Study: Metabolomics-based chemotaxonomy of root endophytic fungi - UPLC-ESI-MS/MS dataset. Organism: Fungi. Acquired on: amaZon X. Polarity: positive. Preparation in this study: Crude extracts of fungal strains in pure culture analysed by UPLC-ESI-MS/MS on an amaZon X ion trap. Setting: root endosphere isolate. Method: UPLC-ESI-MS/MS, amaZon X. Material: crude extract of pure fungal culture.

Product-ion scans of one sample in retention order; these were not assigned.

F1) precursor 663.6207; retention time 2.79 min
**above 50% of base peak** 607.2597 551.2867
**20-50%** 549.3748 495.2355
**5-20%** 608.2847 553.2870 552.4312 552.2247 550.1897 497.2552 496.3296 382.1287 337.0406 336.1808

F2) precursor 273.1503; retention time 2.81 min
**above 50% of base peak** 255.0994 231.1364 203.0202 177.0240
**20-50%** 253.1154 227.2126 226.9047 221.0566 215.0291 214.1986 212.9906 199.8967 175.0065
**5-20%** 217.0842

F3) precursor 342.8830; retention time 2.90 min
**above 50% of base peak** 327.1672 313.9605
**20-50%** 339.0220 325.0253 324.3037 312.0220 282.1564 233.1925 230.9521 198.9487 111.1158 109.0371
**5-20%** 236.0531 213.1153

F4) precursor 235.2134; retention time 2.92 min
**above 50% of base peak** 217.2076 191.2276 185.0183 175.0719 135.1110
**20-50%** 203.1617 201.0216 193.0528 189.0162 169.1158 161.0029 159.0963 157.0611 109.1470

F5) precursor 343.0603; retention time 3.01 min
**above 50% of base peak** 327.0765 324.0540 285.1633 249.1470 237.1780 230.9901 201.2097 199.0586 143.0844
**20-50%** 296.2716 243.1471 234.0214 217.2714 176.9908

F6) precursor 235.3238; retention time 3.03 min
**above 50% of base peak** 203.0251 189.0785 151.1551
**20-50%** 215.9282 191.0257 185.0394 175.0897 159.0079 147.1123 141.0844 129.0704 117.0532 105.0759
**5-20%** 139.0586

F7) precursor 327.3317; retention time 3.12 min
**above 50% of base peak** 198.9635
**20-50%** 315.0531 309.2586 300.1467 284.2759 271.8031 267.2108 231.0417
**5-20%** 311.0728 235.9119 235.0220 231.9927 229.9932 212.0840

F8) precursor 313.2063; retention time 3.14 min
**above 50% of base peak** 297.1444 269.2048 188.0176 177.0967 145.9281
**20-50%** 295.1548 294.0844 277.0846 275.0845 267.1789 240.9595 222.1465 154.8351 145.0815

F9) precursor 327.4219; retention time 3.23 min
**above 50% of base peak** 296.0536 295.1946 258.0294 232.1558 231.0182 230.0731 229.0220
**20-50%** 245.9435 217.1473 199.8788 199.0916 159.0218 131.0266 127.1154

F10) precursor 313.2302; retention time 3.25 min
**above 50% of base peak** 299.1779 258.2097 257.0532 204.7813 202.7715 176.9283 164.1780 132.9280 122.9957 103.0581
**20-50%** 311.1084 277.0222 256.0533 123.1513

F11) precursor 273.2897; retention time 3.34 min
**above 50% of base peak** 202.9849
**20-50%** 255.0699 228.9908 213.1973
**5-20%** 256.0841 245.2411 231.0294 227.9594 221.0580 220.9032 204.0524 188.2098 179.1150 174.9995

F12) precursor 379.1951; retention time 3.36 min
**above 50% of base peak** 334.1372 297.2832 274.7722 251.1401 197.0337 158.9862
**20-50%** 362.1150 361.1156 333.8142 317.1156 293.2988 253.1810 199.1234 171.0453

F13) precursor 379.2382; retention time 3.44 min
**above 50% of base peak** 358.3126 334.1361 331.6780 293.1918 252.0696 251.1348 172.1424
**20-50%** 368.0569 360.1325 306.1981 305.0218 281.3102 246.1750 233.1470

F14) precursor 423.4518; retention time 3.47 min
**above 50% of base peak** 405.2298 403.0434 376.1670 336.0348
**20-50%** 408.2151 403.7374 378.8905 378.0218 365.8037 303.9124 291.0513 273.1071 215.0846 178.9594

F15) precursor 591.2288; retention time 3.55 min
**above 50% of base peak** 433.1263 431.9291 431.0514 430.1354 413.0822 412.0569 387.2566
**20-50%** 528.1475 430.6559 429.8782 412.2466 410.9905 387.9251 334.2404

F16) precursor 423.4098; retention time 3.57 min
**above 50% of base peak** 336.0407
**20-50%** 387.0125 378.1236 334.1094
**5-20%** 404.9287 396.2094 387.2984 381.1002 379.2433 377.0215 359.0266 349.1068 337.1334 335.0732

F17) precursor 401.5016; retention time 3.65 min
**above 50% of base peak** 295.1390 215.0391 177.0614 145.0641 133.0375
**20-50%** 385.2870 383.0415 359.0486 349.1139 251.9594 251.1236 207.1027 195.0614 189.0763

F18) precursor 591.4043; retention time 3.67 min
**above 50% of base peak** 475.3666 431.9898 431.0836 430.0176 413.0253 412.1837 387.2753
**20-50%** 573.1191 572.3693 544.7777 432.7154 432.3534 368.0099 332.0224

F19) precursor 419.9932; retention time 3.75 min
**above 50% of base peak** 401.1821
**20-50%** 402.1621
**5-20%** 376.0564 334.0382
**below 5%** 400.0609 346.9583 336.0013 332.0017 303.0315

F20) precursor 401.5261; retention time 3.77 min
**above 50% of base peak** 385.0780 383.0746 357.0406 295.0712 195.0205 145.0921 132.9893
**20-50%** 384.1759 381.9338 358.0672 357.2285 313.1220 309.9921 207.0737

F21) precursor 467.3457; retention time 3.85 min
**above 50% of base peak** 448.1162 423.1089
**20-50%** 450.9774 449.1811 420.7785 420.0606 407.2925 379.0898 345.8977
**5-20%** 447.3981 422.0174 404.1781 391.7717 244.1158

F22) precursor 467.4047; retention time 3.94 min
**above 50% of base peak** 448.0888 423.1827
**20-50%** 449.1887 448.4684 435.1467 431.0877 424.1389 420.0727 411.8959 405.1190 335.1043 334.0334 255.8978 250.0645

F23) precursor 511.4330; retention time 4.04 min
**above 50% of base peak** 492.2032 467.1907
**20-50%** 449.1471 423.2203
**5-20%** 509.0840 494.0270 493.7399 493.1268 492.7168 468.2444 464.5364 450.8343 405.2591 379.1342

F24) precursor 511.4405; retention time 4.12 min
**above 50% of base peak** 467.2288 361.1853
**20-50%** 494.7719 494.0034 493.1168 473.8898 471.5220 453.9501 451.9251 450.9843 423.1377 223.0843
**5-20%** 495.1980 376.0117

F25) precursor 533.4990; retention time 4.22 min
**above 50% of base peak** 489.2335 445.2444 177.0732
**20-50%** 427.2021 383.1944 339.1281 295.1408 283.1444 251.0586 239.1057 221.0388 215.1168 195.0704 189.0405

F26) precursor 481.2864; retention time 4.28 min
**above 50% of base peak** 320.0123 303.0496 302.1036
**20-50%** 417.0538 333.0460 319.0602 301.0810
**5-20%** 435.0915 418.0403 345.0462 321.0151 304.0641 293.0855 277.1014

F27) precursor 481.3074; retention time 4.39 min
**above 50% of base peak** 303.0640 302.0909
**20-50%** 463.0540 320.0272 319.0218 301.0742
**5-20%** 464.0511 445.0461 333.0604 321.0598 304.0795 293.0681 277.0268 275.1174

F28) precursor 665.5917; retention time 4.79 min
**above 50% of base peak** 608.3516 552.2137 505.0215 503.0774
**20-50%** 647.8844 645.9971 609.3414 584.3972 577.2646 533.1713 481.0064 283.0799 264.9460 240.0596

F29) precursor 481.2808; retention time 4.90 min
**above 50% of base peak** 320.0399 303.0535 302.0401
**20-50%** 319.0094 301.0237
**5-20%** 463.0279 445.0634 333.0501 321.0484 304.0418 293.0873 277.0693
**below 5%** 446.0246 288.0188

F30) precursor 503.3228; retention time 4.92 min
**above 50% of base peak** 342.0403
**20-50%** 485.0464 341.0270 327.0317
**5-20%** 485.9950 445.9980 343.0358 332.1482 323.9958 322.9914 314.0414 309.0204 291.0042
**below 5%** 328.0369

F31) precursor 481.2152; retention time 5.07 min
**above 50% of base peak** 303.0510 302.0409
**20-50%** 463.0419 320.0203 304.0721 300.9933
**5-20%** 464.1258 463.8947 462.0412 445.0756 321.0527 318.9966 293.1129
**below 5%** 333.0794

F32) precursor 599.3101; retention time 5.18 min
**above 50% of base peak** 586.7094 581.9343 581.0298 579.9910 566.4000 564.1302 555.3273 554.0049 544.2937 537.2827 492.7722 482.8969 461.7416
**20-50%** 402.9907

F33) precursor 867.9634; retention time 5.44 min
**above 50% of base peak** 866.4532 722.3914 720.4199
**20-50%** 851.5157 850.4572 723.3935 721.3821 412.2664
**5-20%** 848.0431 829.9087 695.0602 546.0703 545.0275 414.3127

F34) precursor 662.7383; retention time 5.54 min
**above 50% of base peak** 343.0084 341.0190
**20-50%** 342.0097
**5-20%** 344.0098

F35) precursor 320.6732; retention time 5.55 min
**above 50% of base peak** 301.0532
**20-50%** 302.0341
**5-20%** 303.9781 273.0442 272.0152 263.0220 261.0790
**below 5%** 303.0225 291.0577 277.0321 274.0742

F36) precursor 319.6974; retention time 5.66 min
**above 50% of base peak** 301.0008
**5-20%** 303.9896 302.0283 273.0732 272.0247 263.0460
**below 5%** 261.0171 243.0793

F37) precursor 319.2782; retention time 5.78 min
**above 50% of base peak** 301.0258
**5-20%** 304.0110 302.0145 273.0394 272.0204 263.0395
**below 5%** 304.9636 285.9866 277.0356

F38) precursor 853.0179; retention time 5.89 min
**above 50% of base peak** 707.3936 706.4058
**20-50%** 398.3081
**5-20%** 708.4354 399.1942
**below 5%** 561.3209 560.3832 380.2585

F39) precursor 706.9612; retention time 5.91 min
**above 50% of base peak** 560.3442
**20-50%** 561.3129 398.3200
**5-20%** 562.3290 399.3532
**below 5%** 381.3215 380.2845

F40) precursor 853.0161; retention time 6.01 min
**above 50% of base peak** 706.4264
**20-50%** 707.3940 398.3498
**5-20%** 708.3726 399.3146
**below 5%** 708.5303 560.3047 380.2694

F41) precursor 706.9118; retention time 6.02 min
**above 50% of base peak** 560.3258
**20-50%** 561.3344 398.3210
**5-20%** 562.3215 399.3290 380.2959
**below 5%** 381.3145 366.3071

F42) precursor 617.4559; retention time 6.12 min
**above 50% of base peak** 575.0478
**20-50%** 575.9977 548.0924 547.0605
**5-20%** 549.0578
**below 5%** 589.0036 577.0325 301.0789

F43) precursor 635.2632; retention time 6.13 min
**above 50% of base peak** 575.0470 533.0486
**20-50%** 617.0120 599.0010 593.0094 575.9886 547.0835 534.0645
**5-20%** 618.0084 616.0745 599.9735 548.0269 357.0508 301.0128

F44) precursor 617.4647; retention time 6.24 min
**above 50% of base peak** 575.0701
**20-50%** 576.0236 547.0747
**5-20%** 549.0889 548.0876
**below 5%** 599.0232 588.9733 577.0787 573.1259

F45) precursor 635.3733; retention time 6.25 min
**above 50% of base peak** 575.0507 533.0533
**20-50%** 616.9979 576.0358 547.0721 534.0316
**5-20%** 618.0383 598.9905 594.0128 593.0375 548.0519 535.0167 357.0667 301.0175

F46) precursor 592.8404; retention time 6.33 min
**above 50% of base peak** 575.0839 573.1260 533.1093
**20-50%** 576.0940 574.0951 551.0942 534.0873 531.0922 515.0964
**5-20%** 557.0894 549.0980 535.0427 532.0968 516.0969

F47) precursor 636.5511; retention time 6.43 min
**above 50% of base peak** 549.0552 519.0413 491.0468
**20-50%** 617.0186 533.0358 520.0427 301.0205
**5-20%** 577.0820 575.0258 550.1003 534.0183 531.0873 492.0972 353.0879

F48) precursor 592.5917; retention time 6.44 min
**above 50% of base peak** 573.0740
**20-50%** 575.0936 574.0843 534.0541 533.0885 531.0745
**5-20%** 577.2386 575.9966 551.1194 535.0650 532.1663 516.0509 515.0663 513.0593

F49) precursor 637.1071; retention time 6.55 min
**above 50% of base peak** 617.0187 359.0717
**20-50%** 621.2502 619.0748 618.0024 575.0396 533.0551 519.0543 360.0571 301.0392
**5-20%** 592.9857 549.0447 534.0531 491.0439

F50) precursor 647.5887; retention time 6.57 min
**above 50% of base peak** 629.2572 603.3081
**20-50%** 630.2497 604.2600 601.2871 557.3039
**5-20%** 620.3114 619.2801 611.3046 602.3435 585.3305 575.2487 517.0474 500.3073

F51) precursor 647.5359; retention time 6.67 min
**above 50% of base peak** 629.2805 603.2842
**20-50%** 630.2654 604.2654 557.3259
**5-20%** 619.2660 611.2900 602.2733 601.3394 586.2592 585.2587 575.3152 558.3207 500.3288

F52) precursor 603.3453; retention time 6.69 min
**above 50% of base peak** 560.9977 534.0585 533.0791
**5-20%** 585.0195 561.9591 545.0793
**below 5%** 586.0093 575.0149 561.6199 560.1033 559.1566 544.0574 543.0817 535.0410

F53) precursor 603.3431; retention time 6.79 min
**above 50% of base peak** 561.0165 533.0920
**20-50%** 534.0587
**5-20%** 561.9470
**below 5%** 585.0087 543.0496 535.0759

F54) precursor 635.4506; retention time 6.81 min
**above 50% of base peak** 599.0480
**20-50%** 599.9890 575.0425 557.0526 301.0643
**5-20%** 576.0641 558.0514 547.0964 534.0110 533.0607 530.1149 529.0493 515.0146 513.0955

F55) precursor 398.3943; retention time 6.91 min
**above 50% of base peak** 327.3258 253.1156 157.0615
**20-50%** 382.2154 379.0557 355.3310 263.0844 239.1716 211.0965 207.0529 169.0521 159.1165 155.0257 145.1057

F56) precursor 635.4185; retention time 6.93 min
**above 50% of base peak** 599.0309 575.0299 557.0234 533.0622
**20-50%** 600.0632 558.0911 547.0453 529.0643 301.0286
**5-20%** 576.0634 571.0585 534.1136 515.0161 303.0475

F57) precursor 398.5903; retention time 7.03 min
**above 50% of base peak** 383.2578 382.2768 381.0775 327.2387 253.1368 157.0808
**20-50%** 380.1940 342.1523 336.0847 328.2003 299.1780 211.1186 204.0844 187.1649

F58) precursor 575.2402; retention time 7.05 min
**above 50% of base peak** 557.0579 545.0672 505.0776
**20-50%** 558.0300 547.0184 533.0699 529.0400 515.0699 506.0284
**5-20%** 559.0012 548.0375 546.0667 541.9877 527.0678

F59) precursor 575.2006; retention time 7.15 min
**above 50% of base peak** 557.0536 533.0454 532.0715 531.0847 505.0851
**20-50%** 559.0718 557.9905 547.0835 545.0372 535.0162 529.0254 515.0883 514.0928 441.2375

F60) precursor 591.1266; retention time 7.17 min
**above 50% of base peak** 573.0409 531.0860
**20-50%** 574.0249 532.0608
**5-20%** 533.0756 513.0802
**below 5%** 575.0872 547.0778 514.1671 506.2721
